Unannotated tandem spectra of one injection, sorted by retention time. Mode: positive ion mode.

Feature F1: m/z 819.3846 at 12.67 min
mz,Rel. Int. [%]
427.2096,100
415.1648,93
395.2192,35
381.2033,35
417.1620,27
416.1688,20
428.2134,19
819.3837,17
425.2289,13
397.1981,11
223.9842,9
459.2357,8
329.2114,8
373.2368,8
445.2196,7
396.2234,7
224.9910,7
405.2264,7
395.1824,7
382.2062,6
426.2314,5
418.1653,5

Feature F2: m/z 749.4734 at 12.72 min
mz,Rel. Int. [%]
749.4738,100
717.4479,32
329.2106,24
395.2192,19
557.2857,17
718.4528,14
359.2214,14
381.2039,9
373.2372,9
184.0728,9
527.2752,8
558.2886,6
593.3223,6
417.1627,6
415.1655,5
330.2144,5
396.2232,4
685.4212,4
179.0691,4
495.2498,4
525.2629,4
137.1318,4

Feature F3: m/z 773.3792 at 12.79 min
mz,Rel. Int. [%]
381.2037,100
415.1652,90
417.1629,25
382.2072,22
395.2200,20
416.1682,19
773.3804,12
396.2225,11
359.2228,10
190.0235,8
224.9918,8
184.0733,7
223.9853,7
329.2106,5
367.1880,5
397.2238,5
418.1655,5
191.0305,4
373.2384,4
397.1986,4
433.1773,4

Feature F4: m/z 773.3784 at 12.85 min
mz,Rel. Int. [%]
415.1645,100
381.2035,98
417.1622,34
416.1682,22
382.2069,20
773.3804,10
223.9852,9
395.2193,8
184.0728,8
190.0228,7
359.2222,7
418.1653,7
224.9921,7
191.0307,5
367.1882,5
433.1751,5
329.2119,4
396.2222,4
225.9818,3

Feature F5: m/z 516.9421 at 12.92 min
mz,Rel. Int. [%]
242.9743,100
244.9712,87
179.0024,53
206.9971,45
143.0253,27
181.0000,26
208.9943,24
246.9683,17
516.9423,13
171.0204,10
144.0330,9
243.9777,8
145.0229,7
222.0217,7
180.0064,7
245.9747,6
514.9469,6
208.0003,5
257.9493,5
255.9512,4

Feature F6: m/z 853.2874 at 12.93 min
mz,Rel. Int. [%]
415.1653,100
459.1147,59
461.1130,51
417.1635,33
416.1685,25
460.1178,13
853.2885,13
462.1159,11
418.1650,8
851.2898,7
223.9856,7
439.1298,5
267.9343,5
224.9925,5
269.9315,5
347.1623,5
459.2379,4
268.9409,4
433.1768,4
379.1884,4
393.1840,3
395.1822,3

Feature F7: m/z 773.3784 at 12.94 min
mz,Rel. Int. [%]
415.1653,100
381.2044,84
417.1633,30
416.1682,21
382.2066,18
773.3799,8
359.2213,8
418.1660,8
190.0243,7
223.9845,7
383.1390,6
184.0733,6
433.1749,5
224.9916,4
329.2104,4
191.0325,4

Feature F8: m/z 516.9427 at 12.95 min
mz,Rel. Int. [%]
242.9739,100
244.9708,80
179.0019,48
206.9971,37
180.9994,29
143.0252,25
208.9944,20
516.9417,13
246.9684,12
171.0202,10
144.0321,8
243.9783,8
245.9749,7
222.0211,7
145.0230,5
514.9454,5
272.9785,5

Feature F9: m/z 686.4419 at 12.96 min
mz,Rel. Int. [%]
686.4413,100
654.4157,19
359.2211,13
655.4168,7
329.2090,4

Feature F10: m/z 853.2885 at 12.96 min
mz,Rel. Int. [%]
415.1643,100
459.1140,55
461.1121,53
417.1621,29
416.1679,22
460.1172,13
853.2883,12
462.1159,12
851.2893,8
418.1660,6
347.1617,5
223.9840,5
267.9343,4
269.9321,4
439.1308,4
268.9417,4
270.9396,4
224.9921,3
459.2344,3
395.1792,3
433.1754,3
479.1223,3

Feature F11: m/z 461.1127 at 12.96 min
mz,Rel. Int. [%]
432.2736,100
114.0546,49
433.2771,16
219.0647,7
400.2474,6
461.1121,5
459.1136,4
86.0602,3
95.0852,2
357.2049,2
404.2786,2
207.0652,2
137.1317,2
248.0917,2
115.0578,2
109.1009,1
297.1852,1
325.1794,1
191.1789,1
123.1165,1
275.1269,1
269.9315,1

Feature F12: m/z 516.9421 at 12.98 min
mz,Rel. Int. [%]
242.9736,100
244.9708,78
179.0017,54
206.9966,33
143.0254,26
180.9993,24
208.9946,19
246.9686,14
516.9423,11
243.9770,9
144.0328,9
145.0224,8
171.0202,7
222.0215,6
245.9737,6
274.9756,5
272.9774,5
514.9438,5

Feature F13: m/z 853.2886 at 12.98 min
mz,Rel. Int. [%]
415.1640,100
459.1137,59
461.1116,55
417.1621,30
416.1678,24
460.1162,14
853.2869,12
462.1144,11
851.2874,9
418.1640,6
267.9336,5
270.9385,5
269.9312,5
347.1606,4
224.9903,4
223.9838,4
268.9414,4
439.1302,4
433.1756,3
395.1788,3
393.1829,3
379.1885,3

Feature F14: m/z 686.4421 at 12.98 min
mz,Rel. Int. [%]
686.4407,100
654.4135,18
359.2216,11
655.4177,7
222.2205,4
329.2129,4

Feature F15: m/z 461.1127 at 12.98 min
mz,Rel. Int. [%]
432.2736,100
114.0546,52
433.2772,16
219.0652,7
400.2475,7
461.1114,7
459.1134,6
95.0851,3
86.0597,3
357.2062,2
404.2782,2
137.1318,2
207.0645,2
115.0579,2
248.0915,1
267.9332,1
191.1784,1
109.1004,1
299.2001,1
121.1005,1
269.9322,1
107.0857,1

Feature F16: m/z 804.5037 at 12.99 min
mz,Rel. Int. [%]
415.1638,100
393.1821,31
416.1669,13
804.5028,11
395.1802,10
417.1621,7
394.1854,7
772.4760,5
411.2129,5
223.9841,5
367.1870,4
224.9918,3
137.1316,3
740.4521,3
773.4821,3
433.1754,2
361.1563,2
396.1844,2
200.9953,2
418.1649,2
177.1632,2
412.2180,2

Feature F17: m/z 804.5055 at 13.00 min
mz,Rel. Int. [%]
415.1646,100
393.1826,30
804.5036,13
416.1675,12
395.1801,10
394.1861,7
411.2144,7
417.1630,6
772.4785,6
367.1879,5
223.9842,4
769.4780,4
740.4517,3
224.9923,3
773.4819,3
770.4833,3
396.1842,3
433.1754,2
381.2032,2
137.1316,2
200.9949,2
361.1573,2

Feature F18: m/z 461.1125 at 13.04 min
mz,Rel. Int. [%]
432.2745,100
114.0548,54
433.2776,18
461.1120,12
459.1142,10
219.0649,7
400.2489,6
86.0606,3
95.0854,2
267.9343,2
357.2068,2
269.9323,2
207.0650,2
137.1319,2
404.2801,2
297.1854,2
275.1285,2
248.0918,1
115.0585,1
191.1795,1
161.0594,1
109.1009,1

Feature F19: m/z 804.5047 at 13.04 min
mz,Rel. Int. [%]
415.1647,100
393.1830,29
804.5050,19
769.4795,16
411.2152,13
770.4839,12
416.1681,11
395.1806,10
381.2045,8
772.4788,8
394.1859,7
417.1631,7
367.1875,6
445.2211,6
412.2837,5
740.4543,4
223.9849,4
773.4840,4
771.4880,3
412.2195,3
177.1638,3
224.9929,3

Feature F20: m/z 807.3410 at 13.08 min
mz,Rel. Int. [%]
415.1650,100
411.2147,31
417.1622,26
416.1687,21
804.5055,12
412.2188,10
805.5076,8
395.1812,6
807.3412,6
772.4810,5
445.2208,5
393.1829,5
418.1665,4
367.1898,4
223.9847,4
381.2033,4
773.4835,3
433.1754,3
224.9922,3
394.1856,3
184.0724,2
220.0340,2

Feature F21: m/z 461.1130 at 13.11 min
mz,Rel. Int. [%]
432.2747,100
114.0549,51
433.2780,16
461.1131,12
459.1148,12
219.0653,7
400.2483,6
86.0602,3
95.0857,2
191.1791,2
267.9338,2
404.2796,2
137.1321,2
357.2064,2
269.9329,2
115.0584,2
207.0666,2
401.2524,1
121.1017,1
109.1010,1
325.1803,1
119.0851,1

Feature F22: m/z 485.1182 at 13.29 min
mz,Rel. Int. [%]
485.1182,100
137.1325,19
174.0670,15
95.0854,13
292.9292,12
326.1877,11
189.1639,10
439.1306,10
425.0970,9
119.0851,9
453.0925,8
81.0698,7
107.0857,7
109.1007,7
163.1481,6
194.8941,6
437.1329,6
121.1003,6
133.1011,5
175.1467,5

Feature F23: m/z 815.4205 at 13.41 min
mz,Rel. Int. [%]
411.2145,100
412.2174,27
427.1911,23
220.0344,6
815.4227,6
428.1930,5
184.0730,5
329.2116,4
413.2202,4
381.2033,3
282.1110,2

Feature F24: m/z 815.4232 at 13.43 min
mz,Rel. Int. [%]
411.2145,100
412.2184,24
427.1912,19
815.4233,6
220.0343,6
329.2112,5
184.0732,4
428.1955,4
381.2047,3
413.2199,3
459.2362,2

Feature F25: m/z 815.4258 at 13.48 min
mz,Rel. Int. [%]
411.2143,100
412.2184,25
427.1921,14
329.2116,10
220.0342,7
815.4248,7
184.0730,6
445.2199,5
381.2020,5
459.2351,4
428.1965,3
413.2212,3
415.1638,3
813.5031,3

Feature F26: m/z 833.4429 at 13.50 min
mz,Rel. Int. [%]
411.2140,100
412.2175,24
445.2197,15
427.1931,7
220.0341,5
413.2208,4
833.4430,3
409.2340,2
446.2217,2
393.1819,2
415.1649,2
423.2381,2
428.1942,2
253.0309,1
459.2347,1
429.2227,1
391.2100,1

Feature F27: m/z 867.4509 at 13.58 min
mz,Rel. Int. [%]
445.2194,100
446.2229,24
253.0317,10
413.1938,5
447.2253,4
424.2403,3
423.2375,2
459.2355,2
391.2110,2
867.4501,2
392.2152,2
427.1949,1
463.2316,1
223.0219,1
460.2390,1

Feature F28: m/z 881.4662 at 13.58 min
mz,Rel. Int. [%]
445.2192,100
459.2351,75
446.2225,25
460.2384,18
461.1933,14
427.2087,7
253.0318,7
881.4667,6
413.1934,4
459.1141,4
461.2412,4
447.2239,4
461.1119,3
267.0467,3
462.1971,3
391.2111,2
385.1975,2
184.0717,2
423.2394,2

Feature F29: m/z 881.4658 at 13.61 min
mz,Rel. Int. [%]
445.2191,100
459.2350,86
446.2231,26
460.2391,20
461.1928,18
881.4660,8
253.0312,8
427.2094,7
447.2255,5
413.1925,5
461.2379,4
459.1129,4
462.1974,4
461.1109,3

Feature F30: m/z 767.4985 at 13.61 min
mz,Rel. Int. [%]
767.4988,100
445.2186,7
411.2122,6

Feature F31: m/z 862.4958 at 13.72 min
mz,Rel. Int. [%]
423.2380,100
445.2202,69
391.2116,49
359.1851,25
424.2413,25
446.2232,16
392.2150,15
137.1317,13
459.2343,10
253.0311,8
177.1636,7
341.1735,6
438.2079,6
360.1881,5
327.1588,5
235.0599,5
255.0854,5
443.2395,5
413.1932,4

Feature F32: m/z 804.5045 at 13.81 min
mz,Rel. Int. [%]
804.5052,100
329.2112,54
667.4004,50
668.4029,21
690.4160,21
772.4810,20
431.2404,18
341.2113,17
475.2116,16
445.2201,15
330.2138,13
177.1641,12
773.4841,12
708.4278,11
179.0700,10
691.4193,8
184.0736,8
740.4534,7
381.2030,7
709.4313,7
139.0396,6
802.4980,6

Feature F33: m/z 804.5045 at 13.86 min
mz,Rel. Int. [%]
804.5038,100
667.4003,51
329.2112,46
431.2412,24
772.4785,24
668.4023,20
690.4161,20
475.2119,17
341.2117,17
773.4818,12
177.1637,11
708.4265,11
330.2141,10
691.4210,10
802.5060,10
740.4531,9
179.0706,9
445.2215,8
801.5040,7
769.4803,7
184.0737,7
514.2602,6

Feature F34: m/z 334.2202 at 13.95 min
mz,Rel. Int. [%]
334.2192,100
314.2770,14
138.0373,10
124.0212,10
240.2396,10
125.0293,9
255.2098,9
201.1635,7
185.1324,7
133.1005,6
206.0994,6
95.0848,5

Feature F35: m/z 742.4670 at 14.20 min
mz,Rel. Int. [%]
742.4664,100
184.0727,9

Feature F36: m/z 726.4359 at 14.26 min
mz,Rel. Int. [%]
726.4364,100
534.2486,87
535.2522,30
536.2554,5

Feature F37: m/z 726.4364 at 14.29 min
mz,Rel. Int. [%]
726.4363,100
534.2488,87
535.2522,29
536.2551,6

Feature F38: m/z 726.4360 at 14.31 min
mz,Rel. Int. [%]
534.2490,100
726.4367,93
535.2527,33
536.2558,5
516.2391,2

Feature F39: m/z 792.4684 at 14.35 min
mz,Rel. Int. [%]
792.4677,100
570.2703,44
760.4429,36
600.2797,18
761.4464,17
571.2742,16
184.0732,16
337.1801,12
387.2174,11
601.2834,6
789.5006,6
762.4453,6
790.4929,5
636.3156,5
757.4841,5
369.2057,5
137.1314,4

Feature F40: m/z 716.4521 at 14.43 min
mz,Rel. Int. [%]
716.4525,100
184.0725,10
714.4366,10
177.1639,6
494.2182,6

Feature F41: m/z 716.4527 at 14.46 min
mz,Rel. Int. [%]
716.4520,100
184.0733,11
714.4362,8
494.2164,7
177.1638,5

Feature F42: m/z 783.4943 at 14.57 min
mz,Rel. Int. [%]
751.4677,100
752.4717,49
753.4762,12
719.4410,7
184.0728,7
783.4882,4
754.4803,4

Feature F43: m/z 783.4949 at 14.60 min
mz,Rel. Int. [%]
751.4681,100
752.4707,50
753.4748,14
184.0736,8
783.4932,6
719.4402,6
351.1933,4

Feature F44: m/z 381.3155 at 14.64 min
mz,Rel. Int. [%]
352.2267,100
192.0654,63
381.3154,37
209.1319,29
227.1426,29
363.3046,22
178.0496,22
162.0544,16
228.1011,15

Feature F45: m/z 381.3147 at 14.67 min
mz,Rel. Int. [%]
352.2269,100
192.0654,81
178.0495,28
162.0543,21
228.1017,17
381.3150,14
229.1093,14
353.2310,12
163.0622,10
227.1424,8
209.1323,8
193.0717,7
363.3059,7

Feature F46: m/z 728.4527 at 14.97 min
mz,Rel. Int. [%]
728.4519,100
696.4260,14
697.4280,7
698.4045,6
297.2420,4

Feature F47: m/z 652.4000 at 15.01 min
mz,Rel. Int. [%]
652.3990,100
460.2111,4
637.3052,3
461.2148,2
581.2437,1
393.0874,1
638.3082,1

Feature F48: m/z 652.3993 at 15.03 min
mz,Rel. Int. [%]
652.3991,100
460.2120,4
461.2162,2
637.3059,1
581.2433,1

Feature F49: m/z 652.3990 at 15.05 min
mz,Rel. Int. [%]
652.3994,100
460.2121,4
461.2158,1
637.3056,1

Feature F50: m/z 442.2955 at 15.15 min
mz,Rel. Int. [%]
442.2953,100
410.2693,14
250.1071,12
411.2731,7
293.1400,6
95.0853,5
253.1060,5
137.1325,5
169.0496,4
236.0925,4

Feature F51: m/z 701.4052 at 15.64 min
mz,Rel. Int. [%]
701.4058,100
177.1636,19
551.2648,15
137.1322,14
511.2340,13
549.2485,10
203.1791,9
191.1789,9
95.0857,8
123.1171,7
699.3925,7
109.1006,6
163.1475,6
119.0850,5
189.1636,5
121.1012,5
512.2346,5

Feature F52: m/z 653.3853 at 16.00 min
mz,Rel. Int. [%]
653.3838,100
651.3679,64
515.2426,3
460.2127,3
502.2586,2
634.3928,2
137.1322,2
177.1635,1
528.2692,1
527.2430,1
461.2001,1
475.2101,1

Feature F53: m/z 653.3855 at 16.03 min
mz,Rel. Int. [%]
653.3849,100
651.3696,52
460.2134,4
515.2458,3
502.2583,3
634.3904,3
137.1322,2
461.2051,2
498.2659,2
177.1636,2

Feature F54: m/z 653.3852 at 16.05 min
mz,Rel. Int. [%]
653.3851,100
651.3688,49
460.2122,5
502.2592,4
634.3885,3
515.2458,2
137.1325,2
95.0858,2
177.1630,2

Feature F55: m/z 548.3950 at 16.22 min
mz,Rel. Int. [%]
411.2890,100
412.2923,27
471.3092,25
472.3123,8
548.3967,4
119.0486,4
413.2971,4
81.0700,4
177.0889,3

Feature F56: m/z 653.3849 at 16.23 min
mz,Rel. Int. [%]
653.3832,100
651.3680,11

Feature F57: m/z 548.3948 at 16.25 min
mz,Rel. Int. [%]
411.2896,100
412.2931,26
471.3108,23
472.3139,7
81.0694,5
548.3957,5
119.0489,4
413.2959,4
121.0647,2
177.0903,2
95.0853,1
239.1443,1
109.1014,1
105.0703,1
133.1010,1

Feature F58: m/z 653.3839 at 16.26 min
mz,Rel. Int. [%]
653.3839,100
651.3694,3
461.1961,1
464.2095,1

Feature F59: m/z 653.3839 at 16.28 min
mz,Rel. Int. [%]
653.3840,100
461.1963,1
651.3685,1
463.2107,1

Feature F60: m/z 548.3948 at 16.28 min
mz,Rel. Int. [%]
411.2895,100
471.3106,29
412.2934,26
472.3138,8
548.3956,6
413.2973,4
81.0699,3
119.0493,3
95.0857,2
121.0652,2
177.0920,2
93.0693,2
473.3177,2
105.0704,2

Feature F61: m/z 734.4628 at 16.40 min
mz,Rel. Int. [%]
702.4366,100
734.4631,48
703.4403,46
184.0733,17
591.5717,13
704.4442,11
731.4697,9
732.4495,9
732.5905,7
177.1640,6
592.5750,6
731.4243,6
137.1321,4
512.2637,4
191.1799,4
730.4693,4
95.0859,3
578.3132,3
705.4471,2
526.2800,2
661.4107,2
203.1797,2

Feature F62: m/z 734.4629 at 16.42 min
mz,Rel. Int. [%]
702.4370,100
703.4409,44
734.4634,41
704.4438,11
184.0737,10
591.5710,8
732.4464,6
512.2642,5
177.1637,4
732.5907,4
731.4730,4
731.4222,3
137.1324,3
592.5748,3
95.0856,3
578.3125,2
550.2821,2
191.1790,2
526.2817,2
566.3113,2
705.4438,2
730.4677,2

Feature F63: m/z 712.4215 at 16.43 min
mz,Rel. Int. [%]
712.4219,100
680.3941,29
337.1809,23
387.2173,18
681.4021,13
683.3973,12
523.2335,12
177.1640,12
137.1320,11
682.4052,10
669.3785,10
163.1485,10
309.1850,10
189.1643,9
95.0853,8

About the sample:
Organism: Ircinia (sponge)
Extract: dichloromethane-methanol (1:1)
Material: frozen sponge tissue
Method: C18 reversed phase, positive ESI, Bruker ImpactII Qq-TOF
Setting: Solomon Islands
Data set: Mass spec data for marine sponges of disparate phylogeny
